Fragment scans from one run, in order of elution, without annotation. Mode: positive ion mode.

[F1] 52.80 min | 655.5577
    203.1332 (16)
    215.1542 (23)
    243.2080 (17)
    267.2342 (30)
    297.2854 (32)
    315.3335 (17)
    341.3759 (76)
    353.3962 (24)
    371.2681 (100)
    387.3980 (16)

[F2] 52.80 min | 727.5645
    146.9802 (37)
    184.0714 (1)
    522.5187 (9)
    544.4996 (100)
    668.4913 (55)
    727.5633 (4)

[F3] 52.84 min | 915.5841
    297.3167 (1)
    341.3765 (3)
    371.3484 (10)
    631.5736 (3)
    649.2546 (1)
    655.6074 (100)
    658.3668 (2)
    673.6736 (3)
    732.7087 (8)
    897.6614 (4)

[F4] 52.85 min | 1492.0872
    732.5632 (76)
    733.5630 (78)
    734.5581 (39)
    746.6768 (13)
    747.6373 (12)
    758.5867 (42)
    759.5895 (73)
    760.5992 (100)
    761.5466 (18)
    774.5890 (14)

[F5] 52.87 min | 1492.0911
    732.5884 (89)
    733.5972 (93)
    734.6454 (17)
    746.5916 (16)
    747.6282 (15)
    758.6299 (87)
    759.6298 (100)
    760.6184 (35)
    772.6096 (11)
    773.6000 (12)

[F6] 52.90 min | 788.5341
    132.9801 (2)
    166.8908 (2)
    184.0708 (100)
    565.3300 (2)
    603.5256 (21)
    605.5054 (2)
    693.5592 (2)
    755.5270 (2)
    774.5217 (1)

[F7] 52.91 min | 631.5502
    93.0689 (46)
    95.0845 (90)
    97.1001 (38)
    107.0844 (35)
    109.1000 (52)
    121.0997 (42)
    341.3015 (41)
    342.3046 (100)
    343.3074 (60)
    631.5520 (92)

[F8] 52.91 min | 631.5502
    265.2349 (4)
    272.1961 (11)
    327.3278 (3)
    341.2651 (45)
    342.3037 (100)
    343.3431 (57)
    349.2534 (3)
    389.2977 (7)
    396.0865 (3)
    397.3560 (3)

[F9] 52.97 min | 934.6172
    629.6592 (100)
    630.6287 (12)
    636.5715 (3)
    733.6589 (7)
    738.4968 (3)
    800.5397 (4)
    858.7115 (4)
    874.6323 (4)
    916.3018 (5)
    917.6238 (5)

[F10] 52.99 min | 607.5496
    95.0846 (100)
    96.0879 (39)
    97.1002 (39)
    107.0844 (18)
    109.1000 (58)
    110.1034 (24)
    111.1155 (18)
    121.0999 (29)
    123.1155 (20)
    135.1153 (25)

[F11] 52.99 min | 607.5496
    247.3138 (13)
    248.2868 (21)
    265.2711 (58)
    266.2675 (100)
    267.3044 (82)
    268.3018 (37)
    269.2196 (15)
    323.3572 (18)
    533.6664 (55)
    551.7272 (14)

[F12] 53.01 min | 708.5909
    124.9983 (2)
    184.0710 (100)
    185.0745 (32)
    186.0752 (22)
    187.0790 (2)

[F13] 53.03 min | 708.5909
    166.0074 (3)
    183.9864 (100)
    185.0684 (33)
    186.0734 (30)
    187.0212 (3)
    422.3701 (2)
    610.4481 (3)
    652.3000 (3)
    690.8481 (6)
    691.6864 (2)

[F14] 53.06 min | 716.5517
    184.0883 (100)
    184.9161 (3)
    189.1656 (3)
    415.4541 (2)
    473.2064 (3)
    482.2869 (3)
    486.1834 (2)
    659.0568 (3)
    680.7242 (3)
    698.2416 (8)

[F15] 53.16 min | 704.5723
    183.9943 (100)
    184.9584 (11)
    686.5730 (11)
    704.5690 (1)

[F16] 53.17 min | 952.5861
    342.3937 (7)
    371.2101 (7)
    392.2059 (6)
    605.7665 (14)
    692.5173 (17)
    758.6664 (100)
    811.6023 (8)
    896.3628 (8)
    933.9309 (7)
    934.6333 (11)

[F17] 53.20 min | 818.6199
    184.0836 (100)
    185.0243 (17)
    244.1121 (27)
    464.2603 (20)
    733.5917 (18)
    759.6147 (82)
    777.7656 (19)
    800.7694 (61)
    801.7263 (27)
    802.6355 (30)

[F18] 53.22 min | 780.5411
    146.9800 (78)
    184.0710 (15)
    265.2494 (1)
    439.2169 (2)
    467.2475 (3)
    526.3204 (1)
    575.4964 (37)
    597.4777 (100)
    721.4694 (54)
    780.5422 (29)

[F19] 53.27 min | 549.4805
    95.0845 (77)
    97.1001 (33)
    109.1000 (50)
    111.1157 (17)
    121.0998 (35)
    123.1154 (27)
    135.1152 (33)
    137.1307 (17)
    237.2183 (18)
    549.4807 (100)

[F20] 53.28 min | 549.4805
    237.2636 (40)
    239.1865 (100)
    265.2401 (46)
    267.0459 (22)
    293.2923 (22)
    319.3369 (36)
    493.4286 (57)
    495.3781 (23)
    531.7237 (25)
    532.3691 (41)

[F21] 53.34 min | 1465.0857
    706.5989 (13)
    732.6132 (100)
    733.5778 (32)
    746.6144 (14)
    747.6702 (5)
    758.6262 (16)
    759.6367 (9)
    915.6133 (6)
    941.6655 (5)
    942.6818 (6)

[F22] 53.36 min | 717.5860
    184.0925 (100)
    185.1654 (9)
    294.1268 (5)
    434.5124 (4)
    439.5242 (11)
    573.0483 (4)
    585.2060 (4)
    640.9543 (7)
    661.6614 (29)

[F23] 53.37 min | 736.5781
    183.9897 (100)
    185.0541 (10)
    186.0682 (9)
    187.0918 (2)
    482.4894 (5)
    483.5136 (2)
    553.6147 (2)
    677.7021 (2)
    717.5791 (1)
    718.5829 (56)

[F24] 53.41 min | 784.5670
    184.0112 (100)
    184.9961 (26)
    186.0001 (15)
    497.1317 (2)
    601.7081 (3)
    725.5310 (8)

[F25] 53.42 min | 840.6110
    184.0239 (22)
    406.2602 (16)
    504.3976 (16)
    558.4770 (27)
    655.6879 (71)
    657.6172 (43)
    699.5619 (100)
    780.9980 (42)
    781.7220 (31)
    822.6704 (50)

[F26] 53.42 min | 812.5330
    124.9986 (3)
    146.9799 (3)
    184.0708 (100)
    185.0742 (5)
    203.1774 (2)
    207.9953 (13)
    341.3000 (12)
    605.5294 (2)
    627.5240 (12)
    629.4873 (3)

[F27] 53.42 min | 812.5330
    513.5360 (11)
    627.7358 (19)
    671.6234 (32)
    693.3123 (7)
    753.5149 (100)
    784.5286 (7)
    787.3059 (11)
    789.6266 (12)
    794.8203 (20)
    803.9774 (55)

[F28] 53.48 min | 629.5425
    93.0689 (13)
    95.0845 (25)
    97.1001 (12)
    107.0843 (11)
    109.0999 (16)
    121.0997 (13)
    123.1154 (11)
    135.1150 (9)
    341.3010 (62)
    629.5422 (100)

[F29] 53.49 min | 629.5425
    163.1083 (3)
    267.2601 (5)
    271.2169 (5)
    289.1758 (5)
    339.2655 (6)
    341.2439 (100)
    342.3062 (5)
    343.2887 (4)
    345.2230 (16)
    347.3312 (3)

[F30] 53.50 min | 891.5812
    317.1678 (64)
    547.2567 (21)
    574.3820 (15)
    579.5492 (35)
    581.2310 (47)
    587.6837 (29)
    631.8735 (74)
    831.4791 (100)
    835.6759 (17)
    836.4365 (34)

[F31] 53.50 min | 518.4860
    95.0845 (2)
    109.1001 (1)
    250.2500 (13)
    256.2605 (2)
    262.2497 (100)
    280.2603 (16)

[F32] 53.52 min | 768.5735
    183.9626 (100)
    185.0473 (25)
    186.0495 (11)
    321.1963 (4)
    584.4218 (2)
    588.5536 (3)
    709.5050 (48)
    739.0414 (3)
    750.9130 (5)
    751.5668 (3)

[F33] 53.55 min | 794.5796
    184.0626 (100)
    185.0432 (16)
    310.3688 (14)
    484.4366 (19)
    607.6727 (8)
    611.4838 (28)
    614.7829 (18)
    721.4546 (12)
    735.6383 (10)
    768.5986 (9)

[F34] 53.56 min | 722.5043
    91.0533 (13)
    95.0845 (12)
    119.0843 (13)
    129.0532 (12)
    131.0840 (15)
    184.0710 (100)
    185.0746 (20)
    266.2809 (21)
    359.2541 (67)
    364.2570 (31)

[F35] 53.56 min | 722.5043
    183.9907 (19)
    185.0290 (4)
    359.1979 (30)
    361.2643 (4)
    362.2296 (6)
    364.2574 (100)
    597.4538 (6)
    598.5385 (45)
    704.5068 (24)
    705.6041 (3)

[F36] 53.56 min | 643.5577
    91.0533 (36)
    93.0689 (89)
    95.0845 (100)
    97.1001 (29)
    105.0687 (25)
    107.0844 (54)
    109.1000 (62)
    121.0998 (55)
    123.1154 (26)
    135.1152 (37)

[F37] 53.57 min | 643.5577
    159.0645 (8)
    191.1186 (16)
    267.2391 (14)
    285.2382 (38)
    303.1895 (17)
    341.2795 (76)
    345.2161 (8)
    359.2673 (100)
    569.5760 (14)
    587.5513 (9)

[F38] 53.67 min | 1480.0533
    720.5900 (56)
    721.6899 (100)
    722.5822 (59)
    735.7189 (15)
    758.6862 (60)
    759.6199 (93)
    760.7108 (79)
    761.6951 (13)
    773.6884 (12)
    774.7442 (13)

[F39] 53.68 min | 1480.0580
    720.5466 (80)
    721.5917 (86)
    722.5980 (13)
    734.6459 (11)
    735.7070 (12)
    758.5742 (75)
    759.6122 (100)
    760.6014 (18)
    772.6047 (12)
    773.6254 (15)

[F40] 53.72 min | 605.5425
    95.0845 (100)
    97.1001 (51)
    109.0999 (69)
    111.1156 (23)
    121.0997 (31)
    123.1154 (30)
    135.1150 (26)
    149.1306 (16)
    265.2491 (24)
    605.5425 (80)

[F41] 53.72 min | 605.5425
    135.0203 (7)
    137.0657 (7)
    151.0444 (11)
    247.1823 (22)
    249.2372 (9)
    265.1935 (100)
    267.2421 (39)
    321.2589 (42)
    341.3063 (7)
    531.5034 (19)

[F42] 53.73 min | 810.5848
    184.0132 (100)
    185.0549 (30)
    186.0104 (7)
    524.5388 (7)
    537.5908 (13)
    611.6208 (31)
    629.6315 (10)
    691.8464 (6)
    709.7345 (8)
    792.6780 (6)

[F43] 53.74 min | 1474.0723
    714.5917 (18)
    715.5684 (18)
    716.5972 (100)
    730.6352 (12)
    732.5734 (15)
    742.6245 (18)
    758.6029 (81)
    759.7026 (22)
    772.5955 (8)
    941.7231 (9)

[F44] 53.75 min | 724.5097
    361.3405 (23)
    413.3438 (26)
    467.7732 (20)
    475.4473 (20)
    550.6543 (21)
    599.5708 (64)
    600.5979 (100)
    664.0225 (37)
    689.6542 (24)
    706.6898 (78)

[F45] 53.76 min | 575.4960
    95.0846 (45)
    97.1002 (27)
    109.1000 (30)
    111.1157 (18)
    121.0999 (42)
    135.1153 (42)
    149.1307 (21)
    237.2184 (23)
    265.2496 (20)
    575.4966 (100)

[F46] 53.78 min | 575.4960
    237.2800 (47)
    238.2141 (34)
    263.3219 (47)
    265.2528 (100)
    266.1883 (26)
    313.2379 (37)
    319.2899 (67)
    339.2784 (34)
    491.3815 (30)
    519.6218 (51)

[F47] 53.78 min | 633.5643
    95.0845 (47)
    96.0878 (17)
    97.1001 (15)
    109.0999 (32)
    110.1032 (12)
    111.1156 (7)
    121.0997 (11)
    123.1154 (16)
    135.1152 (7)
    633.5648 (100)

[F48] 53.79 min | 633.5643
    250.3018 (33)
    277.3153 (27)
    291.3013 (40)
    292.3420 (18)
    293.2581 (21)
    342.2580 (19)
    348.2792 (100)
    349.2616 (32)
    428.4352 (22)
    559.6929 (47)

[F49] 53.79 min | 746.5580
    184.0913 (100)
    198.1039 (7)
    199.0040 (5)
    417.3760 (9)
    480.2453 (4)
    552.4990 (6)
    623.5787 (20)
    643.2741 (6)
    702.6445 (11)
    728.7802 (6)

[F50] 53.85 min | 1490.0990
    731.5760 (3)
    732.5699 (86)
    733.6683 (2)
    746.6543 (13)
    758.5637 (100)
    759.7388 (3)
    772.5970 (18)
    915.6406 (4)
    941.7599 (6)
    1431.1088 (4)

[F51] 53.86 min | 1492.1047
    732.5966 (76)
    733.6199 (93)
    734.6263 (32)
    746.6845 (12)
    747.7180 (12)
    758.6259 (81)
    759.6296 (100)
    760.6130 (35)
    772.6724 (12)
    773.6221 (13)

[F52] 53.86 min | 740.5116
    95.0846 (4)
    119.0843 (4)
    184.0711 (78)
    203.1769 (7)
    239.2341 (4)
    269.2234 (3)
    313.2702 (48)
    330.2754 (4)
    367.2805 (3)
    599.4958 (100)

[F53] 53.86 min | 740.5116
    184.0175 (100)
    442.3243 (7)
    480.5437 (5)
    500.4593 (4)
    598.5745 (17)
    599.5591 (59)
    680.4984 (23)
    696.6292 (22)
    698.2444 (4)
    722.6522 (22)

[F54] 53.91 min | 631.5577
    95.0845 (69)
    97.1001 (22)
    107.0844 (9)
    109.1000 (47)
    111.1156 (9)
    121.0997 (20)
    123.1154 (26)
    135.1151 (12)
    137.1308 (10)
    631.5576 (100)

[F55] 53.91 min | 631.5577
    175.0719 (17)
    179.1519 (17)
    189.0595 (19)
    249.1777 (17)
    267.2864 (48)
    273.2597 (54)
    291.2410 (54)
    341.3341 (54)
    347.3194 (100)
    557.6663 (44)

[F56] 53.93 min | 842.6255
    183.9871 (100)
    203.2390 (22)
    465.3862 (15)
    600.6122 (8)
    618.4069 (12)
    730.5586 (21)
    783.6349 (14)
    799.5908 (11)
    824.6537 (35)
    834.6198 (73)

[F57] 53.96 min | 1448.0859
    690.5526 (84)
    704.6329 (11)
    716.6504 (2)
    732.7331 (2)
    758.5575 (100)
    759.5524 (2)
    772.6123 (12)
    873.7023 (4)
    941.6398 (7)
    1389.1140 (5)

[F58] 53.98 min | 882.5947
    308.0342 (33)
    502.3681 (32)
    579.3708 (8)
    585.2740 (6)
    602.1995 (14)
    681.4896 (9)
    821.6664 (28)
    822.5815 (100)
    823.6643 (12)
    836.2789 (13)

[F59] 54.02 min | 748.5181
    184.0651 (60)
    185.1460 (7)
    359.3826 (3)
    387.4222 (6)
    390.4006 (11)
    486.2748 (4)
    524.8756 (3)
    623.6566 (67)
    624.6124 (100)
    650.4384 (4)

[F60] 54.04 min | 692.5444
    184.0013 (55)
    185.8728 (40)
    353.2916 (100)
    397.3708 (49)
    548.0917 (42)
    568.6167 (33)
    593.4226 (50)
    599.3857 (44)
    633.2646 (35)
    648.6478 (76)

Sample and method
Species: Homo sapiens
Acquired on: LTQ Orbitrap Velos
Material: cultured lung cells, lipid extract
Strain: Calu-3
Time: 36 h
Method: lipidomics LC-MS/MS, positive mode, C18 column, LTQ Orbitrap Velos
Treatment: pandemic H1N1 influenza virus (Cal04)
Extract: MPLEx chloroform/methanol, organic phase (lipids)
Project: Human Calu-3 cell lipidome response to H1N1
